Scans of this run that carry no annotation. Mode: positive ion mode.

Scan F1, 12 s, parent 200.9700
mz,intensity
84.9598,39
102.9702,7
116.9882,5
134.9988,26
153.0094,10
162.9938,28
172.9781,13
190.9887,100
191.9895,11
200.9728,20

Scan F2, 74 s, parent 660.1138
mz,intensity
65.9863,4
118.8666,5
222.1241,5
238.0405,8
264.0179,96
282.0290,100
342.1842,5
452.9914,7
453.0603,95
548.5211,6

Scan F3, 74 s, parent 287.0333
mz,intensity
70.0654,7
96.0880,6
139.9548,6
195.9731,5
220.0284,9
238.0394,8
243.0119,8
244.0086,13
245.9862,7
249.8331,6
257.2729,6
264.0183,100
282.0282,73

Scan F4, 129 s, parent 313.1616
mz,intensity
70.0654,17
72.0810,9
84.0810,9
86.0964,12
158.9359,7
176.0568,16
313.1606,100

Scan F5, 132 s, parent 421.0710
mz,intensity
72.0812,5
84.0811,4
86.0965,18
220.0281,6
222.0440,24
240.0545,6
248.0233,100
266.0338,88
421.0728,26

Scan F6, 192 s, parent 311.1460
mz,intensity
70.0653,3
79.0550,3
108.0728,3
133.8391,3
177.0188,4
228.0482,14
229.0525,6
230.9293,3
247.0757,19
265.0845,4
311.1469,100

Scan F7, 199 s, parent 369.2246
mz,intensity
70.0655,5
86.0964,5
107.0499,4
334.1497,3
351.2172,4
352.7741,3
357.0099,3
369.2249,100

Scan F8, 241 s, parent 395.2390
mz,intensity
55.9588,5
67.9818,5
70.0654,6
72.0809,6
81.0700,7
91.9284,13
135.1159,7
159.1175,6
278.7686,7
321.0731,9
377.2342,13
395.2414,100

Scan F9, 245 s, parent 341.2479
mz,intensity
53.0573,5
55.0546,5
70.0651,8
90.9426,7
95.0856,10
105.0700,12
107.0852,12
109.1006,8
121.1011,11
133.1010,8
145.1012,11
147.1177,10
159.1176,10
161.1325,8
173.1324,10
199.1485,7
281.2267,10
323.2354,8
341.2489,100

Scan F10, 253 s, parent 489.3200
mz,intensity
86.0965,14
91.9298,13
93.0698,9
120.0808,9
211.9106,7
233.1651,8
441.1278,7
489.3192,100

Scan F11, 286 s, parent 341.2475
mz,intensity
70.0655,6
72.0811,5
95.0857,8
98.9714,6
121.1018,7
131.0845,6
133.1012,9
145.1014,13
213.1643,11
281.2257,10
323.2390,8
341.2478,100

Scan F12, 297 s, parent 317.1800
mz,intensity
53.0036,7
108.8452,10
180.1024,14
228.9473,10
246.2721,10
251.8557,11
256.2620,10
317.1779,100

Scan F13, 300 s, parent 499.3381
mz,intensity
55.0059,1
60.0777,1
90.9770,1
126.0225,2
144.1875,1
151.8202,1
209.1154,6
313.2142,2
327.1973,1
359.1903,2
477.7009,1
499.3423,100

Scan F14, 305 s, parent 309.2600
mz,intensity
51.9070,5
67.0545,10
81.0700,9
93.0704,13
95.0855,14
99.0806,6
105.0700,6
107.0855,6
119.0856,9
145.1014,11
147.1161,10
159.1165,10
161.1323,12
175.1483,7
213.1638,8
214.1673,7
309.2576,100

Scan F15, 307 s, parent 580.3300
mz,intensity
162.0550,100
163.0586,5
190.0498,34
208.0605,61

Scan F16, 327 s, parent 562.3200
mz,intensity
95.0849,5
99.9249,4
162.0552,100
183.2359,4
190.0495,35
208.0612,44
305.7452,5
347.0638,6
355.2633,59
373.3260,5

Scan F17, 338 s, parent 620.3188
mz,intensity
230.0426,100
231.0459,6
413.2644,11
620.3188,19

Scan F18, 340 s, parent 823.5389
mz,intensity
413.2374,46
431.2464,70
448.2500,4
449.2575,100
450.2618,13
467.2694,12

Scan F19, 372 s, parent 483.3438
mz,intensity
104.1068,46
133.0576,12
184.0735,21
276.0554,12
333.2397,100
334.2440,17
481.1096,14

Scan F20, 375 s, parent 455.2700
mz,intensity
69.0703,4
71.0858,4
97.1017,5
98.9843,42
155.0105,100
173.0217,15
229.0476,7
313.2738,16

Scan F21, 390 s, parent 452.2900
mz,intensity
65.0208,4
79.9036,5
115.0367,13
279.2196,5
317.2457,64
409.0715,6
452.2902,100

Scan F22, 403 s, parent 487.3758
mz,intensity
67.0551,4
75.0781,5
189.7743,6
337.2715,32
338.2759,10
487.3753,100

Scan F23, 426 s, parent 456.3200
mz,intensity
115.0367,12
321.2407,2
321.2767,46
322.2799,5
456.3222,100

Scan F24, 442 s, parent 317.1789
mz,intensity
56.9653,6
181.9742,3
227.0954,2
256.7484,3
317.1784,100

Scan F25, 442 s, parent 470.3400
mz,intensity
90.9765,4
129.9280,2
213.0899,2
321.2764,53
322.2782,3
470.3372,100

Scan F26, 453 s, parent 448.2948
mz,intensity
89.0875,7
90.0932,7
151.0752,32
299.2350,48
300.2458,9
430.3427,29
448.2962,100

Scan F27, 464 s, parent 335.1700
mz,intensity
55.9350,12
71.9296,2
72.9374,11
89.9400,2
90.9477,9
108.9582,2
128.9632,4
144.9584,3
151.9767,4
189.0363,2
215.0528,2
237.0567,7
243.0679,4
255.0665,8
275.0725,4
277.0886,4
283.1161,7
329.1206,3
331.1357,11
332.1389,4
333.1513,39
335.1667,100

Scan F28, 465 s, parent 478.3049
mz,intensity
86.9699,4
106.8532,6
106.9240,5
116.9745,5
159.1038,5
315.2293,60
374.9055,5
428.9583,5
478.3060,100

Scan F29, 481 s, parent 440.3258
mz,intensity
115.0931,3
132.0848,4
140.1514,3
158.0339,16
174.9422,4
220.7648,3
232.1400,4
440.3260,100

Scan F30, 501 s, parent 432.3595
mz,intensity
70.0497,5
150.0671,11
151.0754,65
173.8364,7
191.1063,29
229.8574,8
313.8217,6
414.3517,100
415.3562,10

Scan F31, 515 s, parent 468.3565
mz,intensity
57.0596,3
182.8580,4
186.0651,17
305.2808,7
468.3572,100

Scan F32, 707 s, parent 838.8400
mz,intensity
90.9766,42
158.9641,54
226.9516,100
362.9266,16
430.9135,10

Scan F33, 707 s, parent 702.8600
mz,intensity
90.9767,50
158.9641,57
226.9516,100
294.9368,4
362.9268,13

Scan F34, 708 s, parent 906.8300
mz,intensity
90.9767,46
158.9642,49
226.9517,100
362.9277,16
430.9142,15

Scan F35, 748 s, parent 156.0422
mz,intensity
53.9395,10
70.9582,27
72.9374,81
74.0966,20
88.9684,10
90.9478,30
96.9376,5
102.9483,5
108.9580,5
111.9844,25
113.9637,91
114.9482,4
115.9644,5
126.9554,5
129.9953,4
130.0632,6
131.9745,40
132.9585,84
137.9645,4
140.9513,5
150.9689,83
156.0423,100

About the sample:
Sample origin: Mus musculus
Mass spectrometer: Q Exactive
Method: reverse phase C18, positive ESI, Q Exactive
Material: esophagus
Extract: methanol-water (1:1)
Title: ABX 3D Mouse Plates 1-16
Keywords: 3DMouse
Accession: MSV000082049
